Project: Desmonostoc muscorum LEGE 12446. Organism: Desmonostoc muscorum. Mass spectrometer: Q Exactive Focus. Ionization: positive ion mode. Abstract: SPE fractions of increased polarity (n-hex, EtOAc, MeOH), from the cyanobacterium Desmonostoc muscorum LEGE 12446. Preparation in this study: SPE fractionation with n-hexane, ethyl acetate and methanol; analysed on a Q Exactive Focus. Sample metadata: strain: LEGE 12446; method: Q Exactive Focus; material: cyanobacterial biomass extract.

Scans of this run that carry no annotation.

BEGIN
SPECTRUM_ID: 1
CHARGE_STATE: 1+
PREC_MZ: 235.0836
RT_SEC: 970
m/e	RA
175.026	0.099
150.990	0.254
145.016	0.119
134.995	0.054
134.975	0.108
132.979	0.696
117.956	0.148
116.985	0.292
114.969	0.165
106.980	0.074
104.985	0.295
104.965	0.302
102.969	1.000
92.949	0.197
90.948	0.084
88.969	0.070
84.959	0.181
75.946	0.117
74.938	0.520
73.029	0.124
72.959	0.130
72.938	0.154
70.959	0.127
59.931	0.070
59.050	0.078
58.944	0.060
57.936	0.301
56.943	0.113
END

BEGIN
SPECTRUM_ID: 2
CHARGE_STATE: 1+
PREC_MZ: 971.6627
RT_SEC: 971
m/e	RA
971.658	1.000
828.548	0.083
827.546	0.173
823.503	0.007
800.555	0.006
799.552	0.016
723.798	0.007
694.364	0.016
693.360	0.073
693.210	0.016
692.352	0.031
665.379	0.007
591.259	0.008
589.207	0.006
550.251	0.024
549.250	0.098
111.117	0.007
108.074	0.024
107.962	0.048
91.949	0.009
91.944	0.005
90.963	0.005
83.087	0.009
END

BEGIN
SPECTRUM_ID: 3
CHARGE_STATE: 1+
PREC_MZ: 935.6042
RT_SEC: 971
m/e	RA
935.604	1.000
828.549	0.175
827.546	0.506
799.552	0.022
658.317	0.055
657.308	0.233
656.301	0.037
630.316	0.012
629.309	0.044
613.320	0.014
550.254	0.026
549.250	0.124
538.258	0.013
537.250	0.011
104.068	0.027
103.956	0.051
103.948	0.013
97.102	0.012
91.950	0.026
END

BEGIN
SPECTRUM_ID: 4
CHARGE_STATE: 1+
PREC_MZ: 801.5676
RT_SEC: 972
m/e	RA
801.565	1.000
774.571	0.016
773.571	0.017
524.274	0.200
523.270	0.755
522.262	0.275
495.275	0.039
450.237	0.015
449.232	0.068
89.063	0.048
58.029	0.015
END

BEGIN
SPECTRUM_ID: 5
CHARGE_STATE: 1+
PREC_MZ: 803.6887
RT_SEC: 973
m/e	RA
803.690	1.000
786.680	0.343
785.678	0.606
525.274	0.039
524.273	0.115
523.268	0.090
522.263	0.019
464.362	0.035
463.354	0.146
450.240	0.013
445.344	0.046
END

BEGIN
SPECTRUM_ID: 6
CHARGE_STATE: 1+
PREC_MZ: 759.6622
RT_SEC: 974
m/e	RA
759.659	1.000
742.653	0.052
741.650	0.077
723.855	0.028
642.414	0.022
641.621	0.015
516.764	0.017
457.860	0.015
448.364	0.101
447.359	0.405
446.348	0.033
445.346	0.033
336.294	0.022
335.292	0.099
255.194	0.018
177.040	0.016
109.102	0.017
87.962	0.016
81.997	0.016
76.958	0.013
68.090	0.014
END

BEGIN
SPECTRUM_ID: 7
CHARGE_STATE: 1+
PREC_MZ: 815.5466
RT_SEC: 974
m/e	RA
815.548	0.094
538.253	0.278
537.249	1.000
536.241	0.131
520.242	0.068
519.239	0.227
END

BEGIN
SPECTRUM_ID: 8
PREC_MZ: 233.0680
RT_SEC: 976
m/e	RA
175.026	0.061
150.990	0.150
147.031	0.036
145.016	0.105
132.979	0.389
120.980	0.049
117.993	0.032
117.956	0.147
116.985	0.117
114.969	0.044
104.985	0.268
102.969	1.000
93.957	0.046
92.949	0.074
90.970	0.054
88.969	0.036
84.959	0.158
75.946	0.091
74.938	0.150
73.029	0.250
72.959	0.128
72.938	0.087
70.959	0.054
67.055	0.050
59.050	0.042
58.944	0.041
57.936	0.276
56.943	0.050
END

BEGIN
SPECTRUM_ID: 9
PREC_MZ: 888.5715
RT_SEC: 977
m/e	RA
888.572	0.068
857.557	0.620
825.534	0.048
743.584	0.028
723.728	0.038
642.793	0.028
611.287	0.879
610.278	0.715
609.276	0.112
593.236	0.036
591.263	0.034
579.260	1.000
579.169	0.060
578.251	0.454
565.240	0.037
564.242	0.118
563.229	0.270
539.267	0.050
81.947	0.021
67.920	0.038
67.917	0.025
END

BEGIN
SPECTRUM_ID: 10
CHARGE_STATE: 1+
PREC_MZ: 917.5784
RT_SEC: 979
m/e	RA
917.579	1.000
886.544	0.027
885.551	0.100
872.530	0.045
849.735	0.059
830.568	0.030
640.285	0.229
639.577	0.047
639.282	0.771
638.570	0.144
638.269	0.053
637.568	0.051
607.253	0.074
580.268	0.024
579.262	0.081
565.242	0.024
552.270	0.149
551.265	0.397
303.221	0.034
302.217	0.325
301.213	0.607
111.117	0.036
101.953	0.047
101.866	0.033
97.102	0.037
83.086	0.043
71.087	0.027
71.031	0.035
END

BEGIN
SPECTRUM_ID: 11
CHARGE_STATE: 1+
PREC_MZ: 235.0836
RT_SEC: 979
m/e	RA
175.026	0.076
150.990	0.225
145.015	0.122
134.975	0.112
132.979	0.614
120.979	0.054
117.956	0.136
116.985	0.244
114.969	0.172
106.980	0.096
104.985	0.291
104.965	0.274
102.969	1.000
92.949	0.180
90.948	0.081
88.969	0.065
84.959	0.180
75.946	0.113
74.938	0.527
73.029	0.111
72.959	0.128
72.938	0.188
70.959	0.119
59.931	0.079
59.050	0.065
58.944	0.051
57.936	0.283
56.943	0.136
END

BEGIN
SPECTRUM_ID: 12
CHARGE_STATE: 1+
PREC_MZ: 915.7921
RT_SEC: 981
m/e	RA
915.791	0.862
638.572	0.064
637.567	0.211
302.217	0.137
301.214	1.000
101.866	0.025
END

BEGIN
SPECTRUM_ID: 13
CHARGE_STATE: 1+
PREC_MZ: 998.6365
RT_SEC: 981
m/e	RA
998.637	1.000
981.687	0.007
940.622	0.013
939.625	0.034
931.789	0.007
859.464	0.005
845.592	0.005
827.545	0.008
721.367	0.037
720.338	0.177
719.365	0.007
703.383	0.006
661.323	0.021
660.320	0.029
632.323	0.006
249.782	0.005
111.077	0.031
111.070	0.019
111.063	0.008
110.960	0.047
110.951	0.015
80.037	0.009
END

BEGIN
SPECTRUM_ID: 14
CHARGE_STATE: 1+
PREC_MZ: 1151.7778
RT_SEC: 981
m/e	RA
1151.794	1.000
1108.787	0.022
1107.786	0.037
1091.812	0.006
874.498	0.007
873.485	0.022
872.533	0.016
845.563	0.006
828.548	0.039
827.545	0.106
567.262	0.006
549.251	0.009
523.271	0.006
128.094	0.006
128.087	0.015
128.076	0.006
127.982	0.025
127.975	0.014
127.965	0.011
127.870	0.015
END

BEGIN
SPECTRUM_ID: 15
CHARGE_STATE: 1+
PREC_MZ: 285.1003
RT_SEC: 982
m/e	RA
195.032	0.045
177.022	0.114
161.027	0.202
152.985	0.314
150.990	0.045
140.949	0.150
136.991	0.298
135.983	0.109
134.975	0.608
132.979	0.086
122.939	0.066
119.980	0.044
118.980	1.000
117.988	0.047
116.985	0.153
116.966	0.087
112.954	0.117
111.947	0.139
106.980	0.095
104.965	0.172
95.952	0.079
94.944	0.541
93.936	0.761
92.949	0.113
91.941	0.161
77.942	0.185
60.939	0.171
59.931	0.063
END

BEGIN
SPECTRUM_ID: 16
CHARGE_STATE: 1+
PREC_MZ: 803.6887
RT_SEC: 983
m/e	RA
803.689	1.000
786.681	0.401
785.677	0.766
524.276	0.032
523.272	0.021
464.360	0.027
463.355	0.087
445.345	0.021
END

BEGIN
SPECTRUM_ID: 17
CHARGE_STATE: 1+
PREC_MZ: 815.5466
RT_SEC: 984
m/e	RA
815.551	0.141
538.252	0.280
537.249	1.000
536.240	0.123
520.242	0.058
519.239	0.223
355.069	0.032
END

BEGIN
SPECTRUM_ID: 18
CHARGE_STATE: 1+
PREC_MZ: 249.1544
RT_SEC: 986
m/e	RA
189.097	0.028
165.061	0.092
148.051	0.041
147.050	0.222
124.015	0.039
123.014	0.294
106.004	0.134
105.004	1.000
87.994	0.046
86.993	0.393
68.983	0.132
END

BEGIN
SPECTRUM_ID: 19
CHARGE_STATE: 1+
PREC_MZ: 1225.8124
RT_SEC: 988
m/e	RA
1225.808	1.000
948.512	0.011
947.508	0.238
946.506	0.561
668.208	0.022
652.209	0.101
651.206	0.411
610.198	0.018
609.196	0.118
END

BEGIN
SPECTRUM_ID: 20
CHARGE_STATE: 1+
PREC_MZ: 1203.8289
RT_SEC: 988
m/e	RA
1203.817	1.000
926.533	0.124
925.529	0.563
924.524	0.560
908.529	0.018
907.523	0.036
886.555	0.023
882.543	0.034
881.541	0.115
880.534	0.072
866.513	0.025
865.507	0.028
838.525	0.014
822.522	0.029
821.522	0.078
648.235	0.045
647.233	0.244
646.227	0.239
630.225	0.048
629.223	0.175
628.217	0.057
603.244	0.073
602.238	0.064
589.215	0.062
588.216	0.259
587.214	0.432
543.226	0.020
133.870	0.017
END

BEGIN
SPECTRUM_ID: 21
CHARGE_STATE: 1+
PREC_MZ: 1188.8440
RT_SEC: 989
m/e	RA
1188.841	1.000
1129.832	0.006
911.557	0.005
910.547	0.023
909.524	0.007
908.441	0.006
641.186	0.006
640.188	0.007
299.060	0.006
132.094	0.051
132.083	0.013
131.982	0.010
END

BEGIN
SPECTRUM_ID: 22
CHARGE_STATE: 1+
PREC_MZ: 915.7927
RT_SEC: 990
m/e	RA
915.792	0.828
828.548	0.044
827.545	0.068
638.572	0.069
637.568	0.204
637.339	0.034
302.217	0.130
301.214	1.000
111.117	0.020
101.866	0.029
END

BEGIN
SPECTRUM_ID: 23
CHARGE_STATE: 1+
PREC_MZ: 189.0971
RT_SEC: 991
m/e	RA
189.097	0.022
165.061	0.080
148.051	0.039
147.050	0.171
145.089	0.075
144.081	0.039
128.063	0.028
123.014	0.242
115.054	0.049
106.005	0.134
105.070	0.036
105.004	1.000
98.097	0.034
91.055	0.060
90.965	0.024
87.994	0.066
86.993	0.495
83.086	0.028
79.055	0.044
72.087	0.023
70.959	0.032
68.983	0.241
58.066	0.026
57.936	0.036
56.051	0.055
55.936	0.023
55.055	0.081
53.040	0.026
END

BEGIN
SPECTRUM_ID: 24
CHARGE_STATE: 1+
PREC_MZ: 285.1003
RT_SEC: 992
m/e	RA
195.032	0.051
177.022	0.108
161.027	0.212
152.985	0.337
150.990	0.047
140.949	0.155
136.990	0.307
135.983	0.110
134.975	0.612
132.979	0.097
122.939	0.070
118.980	1.000
117.988	0.049
116.985	0.149
116.966	0.102
112.954	0.111
111.947	0.150
106.980	0.092
104.965	0.184
95.952	0.087
94.944	0.540
93.936	0.758
92.949	0.103
91.941	0.161
77.942	0.193
76.934	0.048
60.939	0.172
59.931	0.066
END

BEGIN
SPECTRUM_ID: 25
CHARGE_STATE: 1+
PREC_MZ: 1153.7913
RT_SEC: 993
m/e	RA
1153.789	1.000
1110.806	0.031
1109.803	0.074
1108.792	0.009
1085.860	0.011
876.492	0.008
875.491	0.033
874.485	0.012
845.565	0.009
831.510	0.006
829.555	0.008
828.549	0.052
827.546	0.130
567.258	0.007
549.249	0.012
523.275	0.006
128.093	0.009
128.086	0.006
91.949	0.006
END

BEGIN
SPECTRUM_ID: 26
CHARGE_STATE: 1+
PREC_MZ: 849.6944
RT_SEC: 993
m/e	RA
849.694	1.000
791.481	0.005
596.473	0.011
595.470	0.047
594.458	0.014
593.454	0.031
573.490	0.013
572.472	0.016
572.223	0.053
571.470	0.052
571.219	0.102
570.274	0.006
569.453	0.014
549.487	0.013
544.229	0.005
543.225	0.011
301.216	0.006
END

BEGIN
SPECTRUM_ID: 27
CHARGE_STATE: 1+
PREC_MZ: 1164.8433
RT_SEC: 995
m/e	RA
1164.839	1.000
1147.769	0.007
1146.771	0.023
1145.767	0.011
1097.855	0.005
904.561	0.005
903.569	0.010
887.548	0.024
886.475	0.046
885.471	0.047
868.474	0.018
867.468	0.018
827.529	0.005
625.266	0.008
617.205	0.010
616.199	0.007
607.255	0.008
591.257	0.007
END

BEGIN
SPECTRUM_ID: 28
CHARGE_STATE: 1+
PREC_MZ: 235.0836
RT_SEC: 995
m/e	RA
175.026	0.072
150.990	0.253
145.016	0.124
134.995	0.056
134.975	0.104
132.979	0.674
119.952	0.050
117.956	0.140
116.985	0.280
114.969	0.194
106.980	0.063
104.985	0.308
104.965	0.286
102.969	1.000
92.949	0.196
90.948	0.093
88.969	0.069
84.959	0.188
75.946	0.096
74.938	0.520
73.029	0.115
72.959	0.111
72.938	0.170
70.959	0.144
59.931	0.079
59.050	0.079
57.936	0.269
56.943	0.130
END

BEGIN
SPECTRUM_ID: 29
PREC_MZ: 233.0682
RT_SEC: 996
m/e	RA
175.026	0.055
150.990	0.164
147.031	0.034
145.016	0.112
132.979	0.417
120.980	0.050
117.956	0.160
116.985	0.138
114.969	0.055
104.985	0.274
102.969	1.000
93.957	0.046
92.949	0.090
90.969	0.039
90.948	0.037
88.969	0.034
84.959	0.203
75.946	0.109
74.938	0.172
73.029	0.236
72.959	0.117
72.938	0.063
70.959	0.054
67.055	0.044
58.944	0.054
57.936	0.285
56.943	0.051
55.055	0.030
END

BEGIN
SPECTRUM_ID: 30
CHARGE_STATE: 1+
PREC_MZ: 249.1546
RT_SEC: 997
m/e	RA
189.097	0.031
165.061	0.104
148.051	0.040
147.050	0.245
124.015	0.038
123.014	0.294
106.004	0.137
105.004	1.000
87.994	0.046
86.993	0.380
68.983	0.138
END

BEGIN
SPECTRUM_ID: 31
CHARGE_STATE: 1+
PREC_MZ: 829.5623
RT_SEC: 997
m/e	RA
829.563	1.000
554.284	0.077
553.368	0.009
553.280	0.317
552.273	0.141
551.484	0.016
551.267	0.015
550.254	0.014
549.253	0.009
90.977	0.073
END

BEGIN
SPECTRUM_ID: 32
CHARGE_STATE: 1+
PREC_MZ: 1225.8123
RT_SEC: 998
m/e	RA
1225.809	1.000
948.516	0.012
947.509	0.248
946.506	0.564
668.209	0.021
652.209	0.096
651.206	0.392
610.200	0.025
609.196	0.122
END

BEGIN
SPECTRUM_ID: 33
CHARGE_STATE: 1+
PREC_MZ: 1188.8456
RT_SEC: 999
m/e	RA
1188.842	1.000
921.046	0.005
911.529	0.007
910.553	0.018
909.519	0.007
908.440	0.007
641.189	0.011
640.185	0.015
639.193	0.008
429.089	0.005
355.072	0.005
299.061	0.007
132.094	0.050
132.083	0.013
131.982	0.008
END

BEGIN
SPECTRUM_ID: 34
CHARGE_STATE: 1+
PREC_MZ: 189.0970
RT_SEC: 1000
m/e	RA
165.061	0.117
148.051	0.023
147.050	0.205
145.089	0.044
144.081	0.028
124.015	0.041
123.014	0.279
119.020	0.035
106.004	0.134
105.070	0.033
105.004	1.000
103.054	0.032
91.055	0.042
90.018	0.029
87.994	0.066
86.993	0.444
79.055	0.045
70.959	0.036
68.983	0.203
67.055	0.054
59.050	0.022
58.944	0.023
58.066	0.039
57.936	0.026
56.050	0.054
55.055	0.129
53.040	0.028
53.003	0.047
END

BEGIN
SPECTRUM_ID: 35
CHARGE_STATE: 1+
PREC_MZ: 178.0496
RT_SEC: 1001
m/e	RA
136.021	0.201
135.013	0.085
134.975	0.054
132.980	0.045
118.980	0.081
117.993	0.127
116.985	0.112
116.964	0.080
114.969	0.069
108.004	0.042
104.965	0.110
102.969	0.065
94.944	0.088
93.957	0.075
92.949	0.111
91.055	0.353
88.022	0.140
79.055	0.041
77.942	0.104
76.934	0.253
75.946	0.181
74.938	0.305
73.029	0.044
65.040	0.092
60.939	0.041
59.931	0.343
59.050	0.164
57.936	1.000
END

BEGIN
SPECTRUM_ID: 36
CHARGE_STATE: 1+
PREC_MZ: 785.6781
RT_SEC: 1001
m/e	RA
785.678	1.000
532.516	0.015
506.406	0.017
505.401	0.044
463.355	0.029
446.347	0.140
445.408	0.013
445.344	0.556
445.279	0.012
423.363	0.013
377.303	0.015
363.325	0.012
281.248	0.012
END

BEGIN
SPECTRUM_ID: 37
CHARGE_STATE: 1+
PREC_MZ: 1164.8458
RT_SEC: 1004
m/e	RA
1164.841	1.000
1147.797	0.006
1105.824	0.005
904.565	0.008
903.562	0.007
887.482	0.020
886.478	0.069
885.477	0.078
867.464	0.008
826.523	0.005
625.267	0.011
END

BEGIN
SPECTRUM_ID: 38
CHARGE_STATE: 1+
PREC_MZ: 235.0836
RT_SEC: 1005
m/e	RA
175.026	0.081
150.990	0.215
145.016	0.121
134.975	0.125
132.979	0.660
117.956	0.135
116.985	0.286
114.969	0.167
106.980	0.078
104.985	0.288
104.965	0.275
102.969	1.000
92.949	0.188
90.970	0.044
90.948	0.092
88.969	0.052
84.959	0.193
75.946	0.110
74.938	0.485
73.029	0.087
72.959	0.139
72.938	0.153
70.959	0.152
59.931	0.101
59.050	0.070
58.944	0.054
57.936	0.325
56.943	0.118
END

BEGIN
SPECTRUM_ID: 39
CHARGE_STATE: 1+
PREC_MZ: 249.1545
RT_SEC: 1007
m/e	RA
189.097	0.030
165.061	0.095
148.051	0.034
147.050	0.237
124.015	0.038
123.014	0.294
106.004	0.139
105.004	1.000
87.994	0.048
86.993	0.397
68.983	0.141
END

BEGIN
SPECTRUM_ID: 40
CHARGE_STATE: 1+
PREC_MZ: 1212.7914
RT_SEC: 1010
m/e	RA
1212.799	0.182
1166.789	0.023
934.490	0.098
933.485	0.220
639.188	0.232
638.186	1.000
END

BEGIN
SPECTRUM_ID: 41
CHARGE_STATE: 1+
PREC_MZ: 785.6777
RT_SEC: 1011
m/e	RA
785.677	1.000
506.408	0.012
505.403	0.038
464.359	0.012
463.356	0.028
446.348	0.140
445.344	0.581
445.279	0.016
377.304	0.018
END

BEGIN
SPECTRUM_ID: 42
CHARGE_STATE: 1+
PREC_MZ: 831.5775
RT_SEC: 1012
m/e	RA
831.577	1.000
814.710	0.009
813.704	0.014
554.287	0.086
553.283	0.262
552.274	0.114
535.232	0.005
END

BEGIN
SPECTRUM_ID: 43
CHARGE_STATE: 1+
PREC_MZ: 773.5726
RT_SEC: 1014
m/e	RA
773.572	1.000
496.279	0.060
495.275	0.231
494.267	0.064
86.064	0.030
86.058	0.006
85.952	0.049
85.947	0.012
55.030	0.010
END

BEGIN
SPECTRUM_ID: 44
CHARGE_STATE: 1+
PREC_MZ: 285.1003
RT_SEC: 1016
m/e	RA
195.032	0.049
177.022	0.103
161.027	0.173
152.985	0.331
140.949	0.150
136.990	0.269
135.983	0.111
134.975	0.616
132.979	0.096
122.939	0.077
119.980	0.046
118.980	1.000
117.988	0.046
116.985	0.146
116.966	0.099
112.954	0.099
111.947	0.150
106.980	0.091
104.965	0.169
95.952	0.075
94.944	0.568
93.936	0.796
92.949	0.111
91.941	0.164
77.942	0.173
76.934	0.051
60.939	0.156
59.931	0.063
END

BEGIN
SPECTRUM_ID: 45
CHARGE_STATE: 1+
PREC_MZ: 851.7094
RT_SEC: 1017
m/e	RA
851.710	1.000
790.703	0.026
623.499	0.007
598.484	0.017
597.486	0.042
596.477	0.009
595.471	0.025
575.504	0.013
574.219	0.037
573.485	0.011
573.220	0.156
572.473	0.013
572.221	0.147
571.468	0.046
571.219	0.054
569.455	0.013
568.494	0.024
567.490	0.077
550.489	0.006
549.491	0.014
307.261	0.008
81.071	0.007
END

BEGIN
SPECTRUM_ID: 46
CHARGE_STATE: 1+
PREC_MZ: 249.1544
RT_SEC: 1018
m/e	RA
189.097	0.031
165.061	0.100
148.051	0.035
147.050	0.245
124.015	0.041
123.014	0.296
106.004	0.145
105.004	1.000
87.994	0.051
86.993	0.378
68.983	0.137
END

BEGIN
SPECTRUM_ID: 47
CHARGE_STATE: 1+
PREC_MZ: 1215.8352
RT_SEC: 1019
m/e	RA
1215.827	1.000
1169.811	0.007
1168.798	0.009
938.528	0.018
937.528	0.084
936.488	0.051
935.488	0.071
934.490	0.021
903.558	0.006
886.555	0.096
885.552	0.304
657.194	0.008
642.196	0.009
641.189	0.104
640.187	0.265
639.188	0.163
638.186	0.064
607.255	0.051
135.092	0.056
135.080	0.008
END

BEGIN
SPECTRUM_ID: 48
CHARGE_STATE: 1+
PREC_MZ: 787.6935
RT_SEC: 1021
m/e	RA
787.697	1.000
770.689	0.037
769.689	0.082
509.292	0.023
448.364	0.112
447.421	0.020
447.360	0.405
363.325	0.101
254.774	0.014
90.965	0.013
END

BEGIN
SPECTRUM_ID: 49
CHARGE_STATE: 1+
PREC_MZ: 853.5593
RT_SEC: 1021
m/e	RA
853.560	0.402
576.266	0.248
575.264	1.000
574.256	0.052
573.247	0.033
568.493	0.029
543.237	0.022
90.977	0.091
63.918	0.055
END

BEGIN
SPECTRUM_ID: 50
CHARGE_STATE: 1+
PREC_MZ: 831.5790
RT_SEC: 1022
m/e	RA
831.578	1.000
554.283	0.063
553.281	0.321
552.274	0.126
END

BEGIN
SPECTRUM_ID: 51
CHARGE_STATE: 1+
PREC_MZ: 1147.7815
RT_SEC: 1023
m/e	RA
1147.780	1.000
1114.770	0.023
1114.273	0.043
1113.777	0.041
1113.277	0.030
1112.768	0.010
870.476	0.034
869.474	0.131
868.482	0.011
592.262	0.014
591.261	0.087
543.121	0.005
542.124	0.005
541.121	0.015
467.105	0.006
286.934	0.005
END
